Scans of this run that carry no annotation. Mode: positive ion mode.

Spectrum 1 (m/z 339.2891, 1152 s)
strong (>30%): 283.1530
medium (5-30%): 54.9820 56.9590 68.9501 81.0741 85.0420 111.0451 121.1020 123.0450 135.1470 175.0690 184.9880 188.9950 321.2130

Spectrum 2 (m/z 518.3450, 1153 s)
strong (>30%): 159.0231 381.3240 459.3560
medium (5-30%): 104.0760 122.0731 265.2540 347.2300 348.1951 404.2450 406.2290 462.2761
weak (<5%): 86.0720 313.2420 441.3200

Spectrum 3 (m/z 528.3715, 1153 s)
strong (>30%): 104.0951 184.0800 244.9660 511.3500
medium (5-30%): 69.0480 83.0030 97.0200 111.0720 162.9660 165.0190 342.3470 431.3550 472.1920 510.4351

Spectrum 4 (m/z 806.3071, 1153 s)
strong (>30%): 184.0470
medium (5-30%): 80.9710 83.0721 95.0150 97.1000 109.0810 123.0460 183.1260 292.3480 310.3090 414.1480 415.3130 623.5721 788.3210

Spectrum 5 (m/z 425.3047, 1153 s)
strong (>30%): 56.9841 300.1100 314.0920 370.2770
medium (5-30%): 85.0250 101.0870 123.0461 184.0890 258.1680 299.2170 313.2580 342.2000 369.3890 408.4131

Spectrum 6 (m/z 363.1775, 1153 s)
strong (>30%): 56.9281 148.9180 251.0080 307.1060
medium (5-30%): 69.0780 71.0100 81.0380 84.9610 95.0301 97.0870 109.1410 123.1210 335.1880 345.2060

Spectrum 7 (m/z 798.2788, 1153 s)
strong (>30%): 148.9500 184.0860
medium (5-30%): 71.0350 86.0391 166.9540
weak (<5%): 104.0891 123.1540 184.9840 277.1370 279.2300 391.2270 419.1390 739.6160 780.2300

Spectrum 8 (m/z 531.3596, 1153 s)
strong (>30%): 401.2550 457.3380
medium (5-30%): 513.4110
weak (<5%): 104.1040 119.0421 184.0790 185.0290 345.1660 419.2101 475.2711

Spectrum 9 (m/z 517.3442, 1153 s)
strong (>30%): 347.2020 403.2390 405.2410 461.2940
medium (5-30%): 56.9580 151.0591 255.1071 291.1740 385.2180 441.3120 459.2820
weak (<5%): 199.0641 214.9910 349.1350

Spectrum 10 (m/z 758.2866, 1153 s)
strong (>30%): 184.1060 476.0670 520.0460
medium (5-30%): 299.0190 358.9620
weak (<5%): 68.9960 71.0721 83.0040 86.0760 97.1170 185.0220 354.9970 415.0091 552.8850

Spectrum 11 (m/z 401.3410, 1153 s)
strong (>30%): 289.1420 345.1740
medium (5-30%): 56.9571 87.9901 95.0360 106.0601 123.0691 340.1860 365.3461 383.2981
weak (<5%): 81.0610 85.9960 97.0810 109.0490

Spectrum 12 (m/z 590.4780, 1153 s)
strong (>30%): 365.3491 383.3841
medium (5-30%): 71.0980 97.0220 109.1391 123.1210 133.0860 159.1051 173.1100 229.1590 239.0850 355.3750 449.3950 517.3391

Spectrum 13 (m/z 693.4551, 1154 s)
strong (>30%): 184.1260 415.2151 471.1980
medium (5-30%): 82.9990 107.0171 163.1000 270.1400 353.2411 409.1820 505.3231 519.4850 533.3880 563.1291 675.4350

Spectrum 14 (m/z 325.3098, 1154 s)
strong (>30%): 56.9630 68.9850 71.0010 82.9940 95.0270 97.0191 109.0960 213.1451 269.1041 307.2451
medium (5-30%): 54.9590 80.9640 85.0881 149.0900

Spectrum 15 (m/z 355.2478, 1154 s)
strong (>30%): 57.0290 72.9650 91.0780 285.0131
medium (5-30%): 71.0480 81.0690 95.0860 97.0670 109.0261 123.1510 249.2460 267.1641 268.9290 299.1610

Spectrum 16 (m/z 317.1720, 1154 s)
strong (>30%): 71.0050 81.0611 95.0921 97.1040 121.0890 135.0721 147.1021 149.1960 159.0670 161.1370 177.0590 189.1050 217.1280 257.0921

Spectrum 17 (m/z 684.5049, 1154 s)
strong (>30%): 195.0540 311.2210 339.3400 355.0900 358.9410 385.1360 649.5750 684.5080
medium (5-30%): 73.0070 225.0450 341.0610 429.0861 575.4741 625.3360

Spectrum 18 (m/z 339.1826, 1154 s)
strong (>30%): 283.1281
medium (5-30%): 56.9671 68.9611 81.0230 83.0210 95.0640 97.0920 109.0831 121.0740 171.0110 175.0450 185.0750 189.0260 321.1350

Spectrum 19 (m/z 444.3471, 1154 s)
strong (>30%): 203.1280
medium (5-30%): 56.9751 71.0691 121.0630 139.0650 185.1281
weak (<5%): 81.0710 149.0690 157.0800 167.0670 169.1250 204.0470 315.2210

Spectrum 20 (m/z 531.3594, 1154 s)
strong (>30%): 402.2730 458.3840
medium (5-30%): 401.2570 457.2350 514.3800
weak (<5%): 104.0890 184.0530 345.1100 346.1690 401.7250 457.6910 473.3650 476.2180 497.4330

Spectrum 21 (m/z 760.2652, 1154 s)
strong (>30%): 282.2590 283.2210
medium (5-30%): 81.0380 95.0891 109.1280 127.0640 128.0921 184.0070 239.2501 240.2271
weak (<5%): 83.0750 97.1000 110.0710 222.1880

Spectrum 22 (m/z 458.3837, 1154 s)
strong (>30%): 127.1600 181.0510 203.0560 402.2440
medium (5-30%): 87.9871 109.0470 153.0840 159.0940 195.1560 199.0851 308.3070 346.1360 381.2020 401.2820

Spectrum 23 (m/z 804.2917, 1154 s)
strong (>30%): 95.0650 184.0160 280.2980 308.1750 310.3410 326.2350 413.3200 414.2661
medium (5-30%): 81.0810 109.1480 183.1370 282.3400 290.1561 621.5421

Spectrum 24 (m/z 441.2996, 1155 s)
strong (>30%): 99.1011 158.9500 311.0960 329.2210 352.0720 367.2631 381.2780 385.1850
medium (5-30%): 57.0101 95.0210 109.1421 181.1420 283.1170 339.2260

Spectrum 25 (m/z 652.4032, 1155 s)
strong (>30%): 487.4030 605.4531
medium (5-30%): 140.9341 184.0710 265.1240 267.1660 311.9650 363.0880 405.2410 447.2860 449.3470 599.5150 607.4471 634.1730

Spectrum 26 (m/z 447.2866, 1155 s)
strong (>30%): 148.9760 360.9280 391.3860
medium (5-30%): 56.9530 71.0900 73.0521 91.0671 99.0930 119.0580 151.0450 167.0620 342.9980 358.9370 360.0350

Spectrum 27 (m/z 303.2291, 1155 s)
strong (>30%): 56.9420 71.0360 83.0940 85.0380 95.0820 98.9770 99.9870 107.0871 109.1250 121.0740 147.0760 149.0380 257.1261 285.0700

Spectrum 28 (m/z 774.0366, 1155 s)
strong (>30%): 296.2470 310.2090 508.9370
medium (5-30%): 81.0250 83.0411 109.0710 123.1631 235.1701 424.8250 466.8920 512.9240 540.8250 577.0410 714.0710

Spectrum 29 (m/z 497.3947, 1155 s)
strong (>30%): 104.1271 184.0220
medium (5-30%): 105.0960 185.0340 441.3391 479.3380
weak (<5%): 83.0841 86.1200 87.0600 202.1650 258.1220 314.2590 385.2170 397.4301

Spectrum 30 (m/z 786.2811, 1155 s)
strong (>30%): 184.0571 309.3451
medium (5-30%): 80.9981 83.0621 95.0900 97.0921 109.1341 111.0210 140.0560 141.1120 185.0331 264.1581 265.1741 291.2850

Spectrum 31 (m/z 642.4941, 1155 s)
strong (>30%): 95.0940 369.2090 453.4450 467.3790
medium (5-30%): 109.0740 123.0760 173.0450 239.1531 355.1200 362.2210 445.2680 453.0981 495.4710 501.2681

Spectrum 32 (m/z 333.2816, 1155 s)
strong (>30%): 333.2791
medium (5-30%): 57.0510 68.9660 80.9991 95.0421 96.9761 109.0880 119.1251 123.1590 133.0521 149.0291 197.0310 277.0941 315.0820

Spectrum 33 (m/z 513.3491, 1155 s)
strong (>30%): 401.2600 457.3151 513.3510
medium (5-30%): 345.2071
weak (<5%): 56.9360 401.9880 458.0250 460.3610 495.3320

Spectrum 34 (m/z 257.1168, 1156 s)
strong (>30%): 56.9751 201.0701
medium (5-30%): 68.9871 71.0701 81.0510 109.1350 123.1501 133.0650 136.0380 145.1150 147.0450 159.0840 187.1540 239.1980

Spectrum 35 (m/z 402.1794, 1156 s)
strong (>30%): 99.0510 99.9591 224.9881 226.0481 240.1550 291.1411 296.0540 347.2130
medium (5-30%): 171.1010 222.0560 235.0011 239.0440 299.9780 314.0851

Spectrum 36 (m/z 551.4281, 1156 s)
strong (>30%): 104.1121 221.0260 221.9360 239.0531 240.0930 492.2930
medium (5-30%): 149.0431 225.0890 226.0830 295.1000 296.0920 299.0460 300.0380 370.1310

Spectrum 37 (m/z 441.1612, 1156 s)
strong (>30%): 99.0571 329.1750 381.1620 385.2810
medium (5-30%): 56.9430 109.0940 159.0410 181.0690 195.0991 245.2010 265.2280 311.1370 352.0951 367.2650

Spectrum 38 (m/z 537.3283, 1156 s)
strong (>30%): 299.0280 300.0280
medium (5-30%): 119.0971 149.1510 150.0130 167.0630 280.9460 282.0941 342.1161 360.0190 416.0230 481.2490 503.9700 519.4960

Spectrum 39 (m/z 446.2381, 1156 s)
strong (>30%): 90.9840 98.9970 203.0560 358.9520 359.9571
medium (5-30%): 73.0281 102.0391 149.0260 167.0460 204.0921 205.1541 334.9490 342.0360 429.9970

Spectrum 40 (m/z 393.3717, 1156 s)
strong (>30%): 149.0211 149.9951 150.9500
medium (5-30%): 56.9491 57.9610 71.0871 72.0090 97.0980 167.0050 167.9810 169.0350
weak (<5%): 83.0700 109.0860 375.4080

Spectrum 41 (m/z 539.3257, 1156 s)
strong (>30%): 340.4081
medium (5-30%): 123.0800 283.2840
weak (<5%): 81.0090 89.0060 181.9970 275.1380 300.3100 341.0251 366.3210 422.4020 482.3490 487.3571 505.4041

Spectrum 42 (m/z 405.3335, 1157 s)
strong (>30%): 56.9050 71.0141 81.0211 85.0990 95.1320 149.0431 360.3621
medium (5-30%): 57.9570 67.0740 109.1270 110.1450 150.1491 223.1720 294.2300

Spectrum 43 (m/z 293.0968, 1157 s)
strong (>30%): 100.9920 123.0331
medium (5-30%): 57.0261 69.0070 71.0430 81.1100 83.0711 85.0930 95.0900 109.0520 121.1010 149.0890 197.0520 275.2661

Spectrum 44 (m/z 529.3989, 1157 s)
strong (>30%): 184.0551
medium (5-30%): 86.0891 417.2101 473.3011 511.5001
weak (<5%): 60.0080 125.0780 258.0480 346.3820 361.1370 399.2410 452.3400 455.3080

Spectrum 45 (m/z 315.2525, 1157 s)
strong (>30%): 57.0271 71.0620 81.1140 90.9911 121.1450 139.0880 149.0710 185.0150 203.1060
medium (5-30%): 54.9460 69.0660 91.9820 97.1180 226.0280

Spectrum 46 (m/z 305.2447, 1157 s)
strong (>30%): 88.0610 99.0240
medium (5-30%): 54.9580 57.0160 72.9920 111.0900 112.0440 112.9951 123.0930 162.0910 165.1081 218.0151 260.1991 288.1660

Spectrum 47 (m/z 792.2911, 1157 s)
strong (>30%): 476.0771
medium (5-30%): 69.0871 83.0980 183.9861 519.9720
weak (<5%): 71.0630 81.0360 85.0810 95.0440 109.1080 111.1180 239.2340 310.3770 508.1660

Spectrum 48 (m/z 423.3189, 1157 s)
strong (>30%): 99.0420 341.1941 363.2580 368.1700
medium (5-30%): 69.0500 71.0581 83.0030 84.9981 89.0340 97.0320 133.1461 364.1900 406.3541 407.2770

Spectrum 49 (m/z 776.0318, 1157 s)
strong (>30%): 294.2770 476.0530 520.2210
medium (5-30%): 426.8670 441.6901 468.7160 510.8150 511.1240 514.8960 519.7170 579.0130 606.0800 716.0001 758.2930

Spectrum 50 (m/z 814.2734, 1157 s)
strong (>30%): 184.0630 423.2451 543.0140 555.9400 598.0220 612.1220 626.0400 640.0410 654.2540 668.0950 695.9940 696.3691 710.2040 753.3011

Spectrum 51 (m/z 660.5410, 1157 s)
strong (>30%): 184.0790 270.2401 313.2160 536.9510
medium (5-30%): 189.0450 277.2870 351.3061 369.1750 425.3141 445.9170 452.8880 494.8081 497.5240 625.4110

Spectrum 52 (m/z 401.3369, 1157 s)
strong (>30%): 88.0370 99.0920 221.0470 225.0300 239.0950 295.1341 299.0130 341.3400
medium (5-30%): 73.0460 106.0201 149.0161 167.0150 227.0520 313.0880

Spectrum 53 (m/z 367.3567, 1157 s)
strong (>30%): 57.0471 83.1051 97.0461 197.0441 311.2170 349.2920
medium (5-30%): 69.0151 71.0721 95.0341 109.0571 111.0650 133.0940 237.0880 255.1241

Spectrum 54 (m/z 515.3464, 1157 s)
strong (>30%): 202.0760 220.0121 403.1570 413.3500 459.3270
medium (5-30%): 88.0810 100.0700 121.0880 125.0181 184.0201 347.0900 441.2500 458.9020 497.3040

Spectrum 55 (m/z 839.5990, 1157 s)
strong (>30%): 283.2921 356.3300 449.4350 639.4871
medium (5-30%): 81.0351 123.1201 124.0751 184.1340 185.1060 202.0810 413.1970 639.9850
weak (<5%): 556.3611 599.5580

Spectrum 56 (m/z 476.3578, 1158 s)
strong (>30%): 148.9440 167.0000 199.1841 221.1100 225.0771 239.0720 295.1381 299.0721 369.1151 381.3570
medium (5-30%): 72.9810 227.0341 281.0650 364.2681

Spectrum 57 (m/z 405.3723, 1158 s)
strong (>30%): 57.0270 71.0070 81.0470 95.0351 123.0720 148.9390 360.0781 360.4221
medium (5-30%): 72.0500 97.0610 150.0600 165.0600 297.1330 388.3110

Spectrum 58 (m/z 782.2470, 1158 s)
strong (>30%): 184.0410
medium (5-30%): 185.0580 393.4070
weak (<5%): 86.0671 147.0730 368.2600 392.9820 413.1561 413.4990 515.3020 598.3461 723.1771 724.3970 765.3590

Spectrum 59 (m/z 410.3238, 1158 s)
strong (>30%): 57.0250 70.9970 71.9350 81.0480 95.0750 97.0590 121.1230 123.0960 228.9440 271.9590 354.2470 392.3250
medium (5-30%): 69.0040 85.1171

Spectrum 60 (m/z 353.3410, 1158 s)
strong (>30%): 57.0621 68.9640 71.0110 81.0130 83.0310 95.0540 97.1000 99.1020 100.0960 111.1500 123.0701 241.0660 297.2980 335.1681

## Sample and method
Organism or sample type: Homo sapiens
MS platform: Orbitrap Eclipse
Preparation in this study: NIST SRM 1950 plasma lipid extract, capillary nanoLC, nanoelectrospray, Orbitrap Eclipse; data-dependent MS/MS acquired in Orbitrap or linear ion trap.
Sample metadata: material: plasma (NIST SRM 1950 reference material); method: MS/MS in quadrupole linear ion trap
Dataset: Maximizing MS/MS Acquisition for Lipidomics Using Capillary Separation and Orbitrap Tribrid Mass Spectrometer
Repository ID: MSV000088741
